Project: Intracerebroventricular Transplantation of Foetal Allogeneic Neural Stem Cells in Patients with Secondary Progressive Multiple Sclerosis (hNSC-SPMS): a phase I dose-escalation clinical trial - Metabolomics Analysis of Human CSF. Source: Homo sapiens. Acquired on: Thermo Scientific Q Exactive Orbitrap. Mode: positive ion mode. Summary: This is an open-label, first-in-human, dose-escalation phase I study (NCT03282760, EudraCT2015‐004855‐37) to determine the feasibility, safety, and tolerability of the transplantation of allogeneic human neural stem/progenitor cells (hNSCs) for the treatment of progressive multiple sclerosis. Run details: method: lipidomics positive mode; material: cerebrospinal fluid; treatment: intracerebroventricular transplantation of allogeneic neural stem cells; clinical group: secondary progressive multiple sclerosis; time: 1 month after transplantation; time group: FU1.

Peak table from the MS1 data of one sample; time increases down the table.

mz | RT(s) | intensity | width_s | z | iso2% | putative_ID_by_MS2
209.1022 | 73 | 6.2e6 | 6 | 1 | 7 |
300.0609 | 73 | 5.8e6 | 6 | - | - |
322.0774 | 73 | 5.2e6 | 5 | - | - |
427.0672 | 73 | 5.2e6 | 7 | 1 | 24 |
227.0219 | 73 | 5.0e6 | 7 | - | - |
248.0586 | 73 | 4.1e6 | 7 | - | - |
301.0580 | 73 | 3.8e6 | 6 | - | - |
149.0448 | 73 | 3.5e6 | 5 | 1 | 8 |
167.0553 | 73 | 3.4e6 | 5 | 1 | 7 |
283.1209 | 73 | 3.4e6 | 7 | - | - |
229.0012 | 73 | 3.0e6 | 7 | - | - |
250.0379 | 73 | 2.8e6 | 7 | - | - |
282.0497 | 73 | 2.6e6 | 5 | - | - |
211.0815 | 73 | 2.3e6 | 6 | 1 | 6 |
151.0240 | 73 | 2.2e6 | 5 | - | - |
190.0712 | 73 | 2.2e6 | 5 | 1 | 7 |
283.0474 | 73 | 2.0e6 | 5 | - | - |
184.0817 | 73 | 1.8e6 | 108 | - | - |
226.0417 | 73 | 1.8e6 | 7 | 1 | 7 |
191.0916 | 73 | 1.7e6 | 5 | - | - |
264.0899 | 73 | 1.7e6 | 7 | - | - |
252.0171 | 73 | 1.5e6 | 7 | - | - |
285.1002 | 73 | 1.5e6 | 7 | - | - |
283.0303 | 73 | 1.5e6 | 6 | - | - |
169.0345 | 73 | 1.4e6 | 6 | - | - |
207.0315 | 73 | 1.4e6 | 7 | - | - |
227.0394 | 73 | 1.3e6 | 7 | - | - |
287.0794 | 73 | 1.2e6 | 7 | - | - |
192.0505 | 73 | 1.2e6 | 6 | - | - |
406.1379 | 73 | 1.1e6 | 5 | 1 | 16 |
323.0766 | 73 | 9.9e5 | 5 | - | - |
269.0688 | 73 | 8.9e5 | 7 | - | - |
251.1490 | 73 | 7.9e5 | 6 | - | - |
267.0896 | 73 | 7.7e5 | 7 | - | - |
415.1269 | 73 | 7.1e5 | 6 | 1 | - |
228.0209 | 73 | 6.8e5 | 7 | 1 | - |
289.0587 | 73 | 6.8e5 | 7 | - | - |
324.0739 | 73 | 6.7e5 | 5 | 1 | - |
338.1085 | 73 | 6.3e5 | 5 | 1 | - |
434.1692 | 73 | 6.1e5 | 6 | 1 | 20 |
210.1017 | 73 | 5.3e5 | 6 | - | - |
193.0710 | 73 | 5.3e5 | 6 | - | - |
302.0568 | 73 | 5.0e5 | 6 | - | - |
229.0188 | 73 | 4.9e5 | 6 | - | - |
271.0481 | 73 | 4.9e5 | 7 | - | - |
249.0572 | 73 | 4.7e5 | 5 | - | - |
250.0554 | 73 | 4.6e5 | 7 | - | - |
284.1207 | 73 | 4.1e5 | 9 | - | - |
253.1283 | 73 | 4.1e5 | 6 | - | - |
210.9906 | 73 | 4.1e5 | 6 | - | - |
471.1019 | 73 | 3.9e5 | 5 | - | - |
433.0753 | 73 | 3.9e5 | 5 | 1 | - |
230.0005 | 73 | 3.7e5 | 7 | - | - |
266.0691 | 73 | 3.7e5 | 7 | - | - |
359.1188 | 73 | 3.7e5 | 6 | 1 | - |
168.0548 | 73 | 3.6e5 | 6 | - | - |
251.0365 | 73 | 3.5e5 | 7 | - | - |
150.0443 | 73 | 3.5e5 | 5 | - | - |
268.9780 | 73 | 3.5e5 | 5 | - | - |
285.1172 | 73 | 3.3e5 | 7 | - | - |
420.1535 | 73 | 3.2e5 | 5 | 1 | - |
285.0094 | 73 | 3.2e5 | 6 | - | - |
230.9806 | 73 | 3.2e5 | 6 | - | - |
174.0400 | 73 | 3.1e5 | 5 | - | - |
213.0608 | 73 | 2.9e5 | 6 | - | - |
415.0865 | 73 | 2.9e5 | 5 | - | - |
393.1049 | 73 | 2.9e5 | 6 | - | - |
230.9980 | 73 | 2.9e5 | 5 | - | - |
375.0936 | 73 | 2.7e5 | 6 | 1 | - |
284.0465 | 73 | 2.7e5 | 6 | - | - |
252.0347 | 73 | 2.6e5 | 5 | - | - |
391.0908 | 74 | 9.2e5 | 9 | 1 | 19 |
408.1172 | 74 | 8.6e5 | 6 | 1 | 18 |
359.0281 | 74 | 4.1e5 | 6 | - | - |
435.0548 | 74 | 2.9e5 | 6 | 1 | - |
355.2838 | 75 | 1.4e6 | 10 | 1 | 2 |
395.2764 | 75 | 9.2e5 | 7 | 1 | - |
325.2346 | 89 | 7.9e5 | 5 | - | - |
285.2421 | 89 | 3.2e5 | 5 | - | - |
405.1062 | 89 | 3.2e5 | 4 | - | - |
336.3256 | 92 | 2.6e5 | 6 | - | - |
371.1007 | 93 | 9.1e7 | 9 | 1 | 18 |
463.1298 | 93 | 7.1e7 | 6 | 1 | 26 | C23H22F3N2O3S+
445.1193 | 93 | 4.8e7 | 6 | 1 | 23 |
355.0693 | 93 | 2.3e7 | 10 | 1 | 17 |
485.1119 | 93 | 2.0e7 | 6 | 1 | 22 |
480.1565 | 93 | 1.5e7 | 6 | 1 | 25 |
429.0881 | 93 | 7.4e6 | 6 | 1 | 21 |
149.0447 | 93 | 7.0e6 | 9 | 1 | 6 |
167.0552 | 93 | 6.6e6 | 9 | 1 | 6 |
501.0857 | 93 | 4.6e6 | 6 | 1 | 31 |
191.0915 | 93 | 4.1e6 | 9 | 1 | 5 |
241.0738 | 93 | 2.2e6 | 6 | - | - |
207.0313 | 93 | 2.0e6 | 9 | - | - |
521.1831 | 93 | 1.8e6 | 7 | - | - |
467.1239 | 93 | 1.5e6 | 5 | 1 | - |
508.1880 | 93 | 1.4e6 | 5 | 1 | 32 |
449.1136 | 93 | 1.1e6 | 5 | 1 | - |
338.1085 | 93 | 9.7e5 | 9 | 1 | 13 |
375.0937 | 93 | 9.0e5 | 9 | 1 | - |
150.0442 | 93 | 6.8e5 | 4 | - | - |
462.1460 | 93 | 6.7e5 | 5 | - | - |
494.1721 | 93 | 6.2e5 | 5 | - | - |
357.1395 | 93 | 5.7e5 | 7 | 1 | 9 |
416.1273 | 93 | 5.7e5 | 11 | - | - |
507.0951 | 93 | 5.5e5 | 5 | - | - |
268.9779 | 93 | 5.5e5 | 10 | - | - |
523.1804 | 93 | 4.6e5 | 6 | - | - |
284.1206 | 93 | 4.6e5 | 10 | 1 | - |
489.1062 | 93 | 4.2e5 | 5 | 1 | - |
192.0910 | 93 | 3.8e5 | 9 | - | - |
341.0172 | 93 | 3.4e5 | 10 | 1 | - |
147.0657 | 93 | 3.4e5 | 7 | - | - |
267.0342 | 93 | 3.1e5 | 10 | - | - |
266.0690 | 93 | 2.9e5 | 10 | - | - |
489.1450 | 93 | 2.8e5 | 7 | 1 | - |
242.0728 | 93 | 2.6e5 | 5 | - | - |
297.0821 | 94 | 7.8e7 | 10 | 1 | 14 |
223.0633 | 94 | 6.8e7 | 10 | 1 | 10 |
299.0613 | 94 | 3.9e7 | 10 | - | - |
281.0505 | 94 | 2.3e7 | 9 | - | - |
209.1021 | 94 | 1.0e7 | 10 | 1 | 7 |
224.0623 | 94 | 9.1e6 | 9 | 1 | 7 |
300.0607 | 94 | 7.7e6 | 10 | - | - |
322.0773 | 94 | 6.9e6 | 10 | - | - |
301.0579 | 94 | 5.2e6 | 10 | - | - |
282.0495 | 94 | 4.0e6 | 10 | 1 | 10 |
283.1208 | 94 | 3.8e6 | 11 | - | - |
190.0712 | 94 | 3.3e6 | 9 | 1 | 6 |
283.0473 | 94 | 3.0e6 | 9 | - | - |
250.0378 | 94 | 2.4e6 | 10 | - | - |
283.0302 | 94 | 1.8e6 | 10 | - | - |
251.1490 | 94 | 1.8e6 | 11 | 1 | 6 |
264.0899 | 94 | 1.4e6 | 10 | - | - |
323.0765 | 94 | 1.4e6 | 9 | - | - |
252.0170 | 94 | 1.2e6 | 10 | - | - |
324.0738 | 94 | 8.4e5 | 9 | 1 | - |
302.0569 | 94 | 7.0e5 | 10 | 1 | - |
168.0548 | 94 | 6.5e5 | 9 | - | - |
359.1188 | 94 | 5.5e5 | 9 | 1 | - |
271.0480 | 94 | 5.1e5 | 10 | - | - |
285.0094 | 94 | 4.8e5 | 10 | - | - |
249.0573 | 94 | 4.8e5 | 10 | 1 | - |
179.8767 | 94 | 3.9e5 | 10 | - | - |
284.0289 | 94 | 3.7e5 | 9 | - | - |
225.0426 | 95 | 1.4e7 | 10 | 1 | 10 |
341.1082 | 95 | 1.2e7 | 11 | 1 | 13 |
227.0218 | 95 | 5.0e6 | 10 | 1 | 11 |
248.0585 | 95 | 4.0e6 | 10 | 1 | 10 |
211.0814 | 95 | 2.7e6 | 11 | 1 | 8 |
229.0011 | 95 | 2.7e6 | 10 | - | - |
151.0240 | 95 | 2.6e6 | 10 | 1 | 7 |
226.0419 | 95 | 1.9e6 | 10 | 1 | 7 |
169.0345 | 95 | 1.7e6 | 10 | 1 | 8 |
285.1001 | 95 | 1.6e6 | 11 | - | - |
192.0504 | 95 | 1.4e6 | 10 | 1 | 6 |
287.0793 | 95 | 1.1e6 | 10 | - | - |
210.1016 | 95 | 9.0e5 | 10 | 1 | - |
267.0895 | 95 | 7.0e5 | 11 | - | - |
193.0709 | 95 | 6.8e5 | 10 | 1 | 13 |
228.0209 | 95 | 6.6e5 | 10 | 1 | - |
289.0586 | 95 | 5.9e5 | 11 | - | - |
253.1283 | 95 | 5.5e5 | 14 | - | - |
174.0400 | 95 | 5.1e5 | 9 | - | - |
285.1171 | 95 | 4.5e5 | 10 | - | - |
210.9906 | 95 | 4.4e5 | 9 | - | - |
352.3205 | 95 | 4.4e5 | 7 | 1 | - | C22H42NO2+
230.0004 | 95 | 4.3e5 | 11 | - | - |
266.9978 | 95 | 4.2e5 | 10 | 1 | - |
213.0607 | 95 | 3.8e5 | 10 | - | - |
251.0366 | 95 | 3.7e5 | 9 | - | - |
191.0706 | 95 | 3.5e5 | 10 | - | - |
153.0032 | 95 | 3.5e5 | 9 | - | - |
171.0137 | 95 | 3.5e5 | 9 | - | - |
230.9805 | 95 | 3.0e5 | 10 | - | - |
152.0235 | 95 | 3.0e5 | 10 | - | - |
230.9980 | 95 | 2.9e5 | 10 | - | - |
303.0545 | 95 | 2.8e5 | 9 | - | - |
389.1111 | 96 | 2.4e7 | 7 | 1 | 18 |
411.0931 | 96 | 1.3e7 | 7 | 1 | 18 |
427.0672 | 96 | 2.1e6 | 7 | 1 | - |
406.1377 | 96 | 9.1e5 | 7 | 1 | 19 |
269.0688 | 96 | 7.8e5 | 11 | - | - |
280.2632 | 96 | 5.6e5 | 7 | - | - |
471.1017 | 96 | 3.6e5 | 7 | - | - |
237.0790 | 98 | 9.4e5 | 4 | - | - |
403.1269 | 98 | 9.4e5 | 4 | - | - |
359.0281 | 98 | 5.8e5 | 12 | 1 | 21 |
425.1088 | 98 | 4.4e5 | 5 | 1 | - |
434.1690 | 98 | 3.8e5 | 7 | 1 | - |
420.1532 | 98 | 3.3e5 | 7 | 1 | - |
355.2838 | 99 | 1.4e6 | 12 | 1 | 3 |
408.1170 | 99 | 1.0e6 | 6 | 1 | 18 |
391.0905 | 99 | 1.0e6 | 6 | 1 | 16 |
395.2762 | 99 | 6.6e5 | 7 | 1 | - |
433.1375 | 99 | 3.9e5 | 7 | 1 | 17 |
671.1988 | 103 | 3.0e5 | 6 | 1 | 39 |
558.1338 | 104 | 8.2e5 | 5 | - | - |
630.1723 | 104 | 4.3e5 | 5 | 1 | 36 |
336.3257 | 106 | 3.7e5 | 15 | - | - | C22H42NO+
354.3361 | 106 | 3.4e5 | 6 | 1 | - |
282.2787 | 108 | 3.3e6 | 6 | 1 | - |
654.3306 | 108 | 1.9e6 | 5 | 1 | - |
637.3040 | 108 | 1.8e6 | 5 | 1 | - |
353.2659 | 108 | 1.6e6 | 5 | 1 | - |
695.3568 | 108 | 7.0e5 | 4 | 1 | - |
313.2731 | 108 | 7.0e5 | 6 | 1 | - | C19H37O3+
413.2748 | 108 | 4.2e5 | 6 | - | - |
331.2834 | 108 | 3.0e5 | 6 | - | - |
341.0529 | 109 | 4.4e5 | 11 | 1 | - |
370.8978 | 109 | 3.3e5 | 9 | - | - |
371.2969 | 109 | 2.9e5 | 12 | - | - |
554.1751 | 110 | 1.3e8 | 5 | 1 | 34 |
372.1012 | 110 | 8.0e7 | 11 | - | - |
373.0975 | 110 | 4.2e7 | 10 | 1 | 6 |
355.0693 | 110 | 4.1e7 | 12 | 1 | - |
537.1487 | 110 | 3.0e7 | 5 | 1 | 30 |
519.1382 | 110 | 1.5e7 | 5 | 1 | 31 |
559.1307 | 110 | 1.1e7 | 5 | 1 | 30 |
595.2015 | 110 | 8.1e6 | 7 | 1 | 31 |
315.0925 | 110 | 3.7e6 | 5 | - | - |
575.1044 | 110 | 3.1e6 | 5 | 1 | 32 |
503.1067 | 110 | 2.1e6 | 5 | 1 | 30 |
358.0653 | 110 | 1.3e6 | 12 | - | - |
582.2062 | 110 | 1.2e6 | 6 | 1 | 34 |
316.0920 | 110 | 6.2e5 | 5 | - | - |
568.1912 | 110 | 5.4e5 | 7 | 1 | 30 |
359.0624 | 110 | 4.7e5 | 11 | - | - |
317.0888 | 110 | 4.6e5 | 5 | - | - |
581.1138 | 110 | 3.8e5 | 5 | 1 | 35 |
125.1001 | 110 | 3.5e5 | 12 | - | - |
618.1004 | 111 | 8.2e5 | 6 | 1 | 29 |
405.1059 | 113 | 2.7e5 | 7 | 1 | - |
325.2349 | 114 | 4.3e5 | 9 | 1 | - |
297.0821 | 115 | 7.3e7 | 7 | 1 | 14 |
463.1298 | 115 | 7.1e7 | 9 | 1 | 24 | C23H22F3N2O3S+
445.1193 | 115 | 6.9e7 | 7 | 1 | 24 |
223.0633 | 115 | 6.7e7 | 12 | 1 | 10 |
299.0613 | 115 | 3.7e7 | 7 | - | - |
281.0505 | 115 | 2.3e7 | 6 | - | - |
485.1119 | 115 | 1.6e7 | 9 | 1 | 23 |
341.1082 | 115 | 1.3e7 | 7 | 1 | 11 |
225.0426 | 115 | 1.3e7 | 9 | 1 | 11 |
429.0881 | 115 | 1.1e7 | 9 | 1 | 21 |
209.1021 | 115 | 1.0e7 | 7 | 1 | 7 |
224.0626 | 115 | 8.6e6 | 12 | 1 | 6 |
300.0605 | 115 | 7.2e6 | 7 | - | - |
149.0447 | 115 | 6.0e6 | 7 | 1 | 7 |
322.0772 | 115 | 5.5e6 | 7 | - | - |
167.0552 | 115 | 5.4e6 | 7 | 1 | 6 |
301.0579 | 115 | 5.0e6 | 7 | - | - |
494.1720 | 115 | 4.7e6 | 6 | 1 | 20 |
227.0218 | 115 | 4.4e6 | 12 | - | - |
282.0494 | 115 | 4.2e6 | 6 | 1 | 7 |
283.1207 | 115 | 3.9e6 | 14 | - | - |
191.0915 | 115 | 3.7e6 | 7 | 1 | 9 |
248.0585 | 115 | 3.6e6 | 7 | - | - |
283.0473 | 115 | 3.1e6 | 6 | - | - |
501.0857 | 115 | 3.1e6 | 9 | 1 | 31 |
190.0712 | 115 | 2.7e6 | 6 | 1 | 5 |
229.0011 | 115 | 2.4e6 | 12 | - | - |
251.1489 | 115 | 2.2e6 | 7 | 1 | 5 |
151.0239 | 115 | 2.1e6 | 7 | 1 | 6 |
211.0814 | 115 | 2.1e6 | 7 | 1 | 7 |
207.0316 | 115 | 2.0e6 | 12 | 1 | 10 |
477.1458 | 115 | 2.0e6 | 5 | 1 | 22 |
226.0419 | 115 | 1.9e6 | 7 | 1 | 5 |
283.0301 | 115 | 1.8e6 | 7 | - | - |
250.0378 | 115 | 1.8e6 | 12 | - | - |
521.1829 | 115 | 1.6e6 | 6 | 1 | - |
237.0789 | 115 | 1.6e6 | 11 | - | - |
467.1241 | 115 | 1.6e6 | 9 | 1 | - |
169.0345 | 115 | 1.5e6 | 7 | - | - |
285.1000 | 115 | 1.5e6 | 14 | - | - |
449.1143 | 115 | 1.2e6 | 7 | 1 | - |
508.1883 | 115 | 1.1e6 | 7 | 1 | - |
264.0898 | 115 | 1.1e6 | 12 | - | - |
323.0765 | 115 | 1.1e6 | 7 | - | - |
252.0170 | 115 | 9.6e5 | 12 | - | - |
192.0504 | 115 | 9.4e5 | 6 | - | - |
287.0793 | 115 | 9.3e5 | 10 | - | - |
210.1016 | 115 | 9.2e5 | 7 | 1 | - |
324.0738 | 115 | 7.3e5 | 6 | 1 | - |
269.0688 | 115 | 7.2e5 | 11 | - | - |
462.1459 | 115 | 7.2e5 | 7 | - | - |
338.1085 | 115 | 7.1e5 | 10 | 1 | 11 |
302.0568 | 115 | 6.5e5 | 7 | 1 | - |
267.0894 | 115 | 6.5e5 | 14 | - | - |
150.0442 | 115 | 6.5e5 | 6 | - | - |
193.0709 | 115 | 6.0e5 | 7 | - | - |
228.0210 | 115 | 5.8e5 | 12 | 1 | - |
168.0547 | 115 | 5.8e5 | 6 | - | - |
268.9779 | 115 | 5.3e5 | 14 | - | - |
271.0480 | 115 | 5.1e5 | 6 | - | - |
284.1204 | 115 | 5.0e5 | 10 | 1 | - |
289.0585 | 115 | 5.0e5 | 12 | - | - |
285.0092 | 115 | 4.5e5 | 14 | - | - |
253.1282 | 115 | 4.4e5 | 10 | - | - |
285.1172 | 115 | 4.3e5 | 9 | - | - |
229.0187 | 115 | 4.2e5 | 12 | - | - |
499.1273 | 115 | 4.0e5 | 4 | 1 | - |
192.0910 | 115 | 3.8e5 | 6 | - | - |
179.8765 | 115 | 3.7e5 | 7 | - | - |
249.0572 | 115 | 3.7e5 | 9 | - | - |
357.1397 | 115 | 3.6e5 | 14 | 1 | - |
505.0854 | 115 | 3.5e5 | 12 | - | - |
174.0400 | 115 | 3.4e5 | 6 | - | - |
230.0004 | 115 | 3.3e5 | 10 | - | - |
267.0342 | 115 | 3.2e5 | 6 | - | - |
210.9906 | 115 | 3.1e5 | 12 | - | - |
284.0290 | 115 | 2.9e5 | 7 | - | - |
250.0554 | 115 | 2.8e5 | 9 | - | - |
238.0779 | 115 | 2.7e5 | 4 | - | - |
540.1232 | 116 | 4.8e5 | 9 | 1 | - |
359.1190 | 116 | 4.1e5 | 10 | - | - |
352.3202 | 118 | 5.0e5 | 9 | 1 | - |
704.1889 | 118 | 3.7e5 | 5 | - | - |
705.1901 | 118 | 2.9e5 | 5 | 1 | - |
745.2179 | 118 | 2.9e5 | 6 | 1 | - |
480.1565 | 119 | 2.4e7 | 7 | 1 | 23 |
505.1767 | 119 | 4.3e6 | 6 | 1 | 22 |
415.0360 | 119 | 2.9e6 | 6 | 1 | 23 |
507.0948 | 119 | 1.1e6 | 6 | 1 | 22 |
359.0281 | 119 | 9.3e5 | 9 | 1 | 16 |
545.1201 | 119 | 7.7e5 | 5 | 1 | 45 |
447.0992 | 119 | 7.3e5 | 5 | - | - |
523.1853 | 119 | 5.9e5 | 9 | 1 | 25 |
489.1452 | 119 | 5.5e5 | 10 | 1 | 19 |
484.1507 | 119 | 5.5e5 | 6 | - | - |
341.0162 | 119 | 5.5e5 | 11 | 1 | 20 |
547.2239 | 119 | 4.5e5 | 5 | 1 | - |
486.1444 | 119 | 4.1e5 | 5 | - | - |
433.1374 | 119 | 3.6e5 | 6 | - | - |
487.1663 | 119 | 3.6e5 | 4 | 1 | - |
391.0901 | 119 | 3.5e5 | 6 | - | - |
561.0972 | 119 | 2.8e5 | 5 | 1 | - |
431.0676 | 120 | 7.8e5 | 10 | 1 | 18 |
690.1397 | 121 | 9.9e5 | 5 | 1 | 52 |
403.1266 | 121 | 9.2e5 | 6 | 1 | 15 |
280.2631 | 121 | 6.1e5 | 9 | 1 | - |
425.1091 | 121 | 3.6e5 | 5 | - | - |
628.1937 | 122 | 1.4e8 | 5 | 1 | 44 |
633.1489 | 122 | 6.7e6 | 5 | 1 | 39 |
241.0738 | 122 | 2.9e6 | 7 | - | - |
649.1228 | 122 | 2.1e6 | 5 | 1 | 45 |
656.2252 | 122 | 8.2e5 | 5 | 1 | 44 |
577.1256 | 122 | 6.0e5 | 4 | 1 | - |
242.0726 | 122 | 4.0e5 | 6 | - | - |
669.2200 | 124 | 1.4e7 | 5 | 1 | 40 |
611.1673 | 124 | 6.0e6 | 5 | 1 | 39 |
593.1570 | 124 | 4.3e6 | 5 | 1 | 47 |
389.1110 | 124 | 2.4e6 | 7 | 1 | 16 |
310.3101 | 124 | 3.9e5 | 6 | - | - | C20H40NO+
642.2085 | 124 | 3.7e5 | 5 | 1 | 33 |
243.0707 | 124 | 2.7e5 | 7 | - | - |
558.1351 | 126 | 8.4e5 | 6 | - | - |
387.3098 | 126 | 2.9e5 | 6 | - | - |
654.3307 | 129 | 1.7e6 | 6 | 1 | 9 |
637.3041 | 129 | 1.7e6 | 6 | 1 | 7 |
614.1426 | 129 | 1.1e6 | 6 | 1 | 33 |
609.2173 | 129 | 5.4e5 | 4 | - | - |
695.3570 | 129 | 4.8e5 | 5 | 1 | 18 |
354.3356 | 129 | 3.1e5 | 9 | 1 | - |
568.1908 | 130 | 1.0e7 | 5 | 1 | 32 |
149.0232 | 130 | 1.0e6 | 14 | - | - |
336.3258 | 130 | 3.4e5 | 9 | 1 | - | C22H42NO+
167.0337 | 130 | 3.0e5 | 6 | - | - |
371.1007 | 131 | 2.2e8 | 7 | 1 | 19 |
554.1753 | 131 | 1.2e8 | 7 | 1 | 35 |
537.1489 | 131 | 3.1e7 | 7 | 1 | 30 |
519.1383 | 131 | 1.7e7 | 7 | 1 | 30 |
559.1308 | 131 | 9.6e6 | 9 | 1 | 33 |
595.2016 | 131 | 8.2e6 | 9 | 1 | 33 |
357.0658 | 131 | 6.2e6 | 7 | - | - |
315.0926 | 131 | 3.5e6 | 9 | - | - |
415.1268 | 131 | 3.5e6 | 16 | 1 | 19 |
575.1045 | 131 | 2.6e6 | 10 | 1 | 38 |
503.1069 | 131 | 2.5e6 | 7 | 1 | 25 |
582.2064 | 131 | 1.3e6 | 10 | 1 | 30 |
266.9978 | 131 | 6.6e5 | 7 | 1 | 14 |
316.0920 | 131 | 6.5e5 | 9 | - | - |
147.0656 | 131 | 5.6e5 | 9 | - | - |
376.0933 | 131 | 4.9e5 | 7 | - | - |
317.0890 | 131 | 4.9e5 | 7 | 1 | - |
341.0528 | 131 | 3.8e5 | 7 | - | - |
563.0750 | 131 | 3.0e5 | 6 | - | - |
536.1653 | 131 | 2.9e5 | 6 | - | - |
581.1137 | 131 | 2.8e5 | 11 | 1 | 38 |
632.1704 | 132 | 1.7e6 | 5 | 1 | - |
353.2660 | 132 | 1.5e6 | 7 | 1 | - |
523.0970 | 132 | 1.3e6 | 12 | 1 | 30 |
595.1363 | 132 | 1.1e6 | 6 | 1 | - |
635.1271 | 132 | 8.3e5 | 6 | - | - |
313.2731 | 132 | 7.8e5 | 10 | 1 | - |
583.1536 | 132 | 4.1e5 | 5 | 1 | - |
579.1027 | 132 | 3.6e5 | 10 | 1 | - |
613.1441 | 132 | 3.2e5 | 6 | - | - |
475.0024 | 132 | 2.7e5 | 5 | - | - |
282.2788 | 134 | 3.4e6 | 7 | 1 | 1 |
618.1005 | 134 | 6.6e5 | 5 | 1 | 38 |
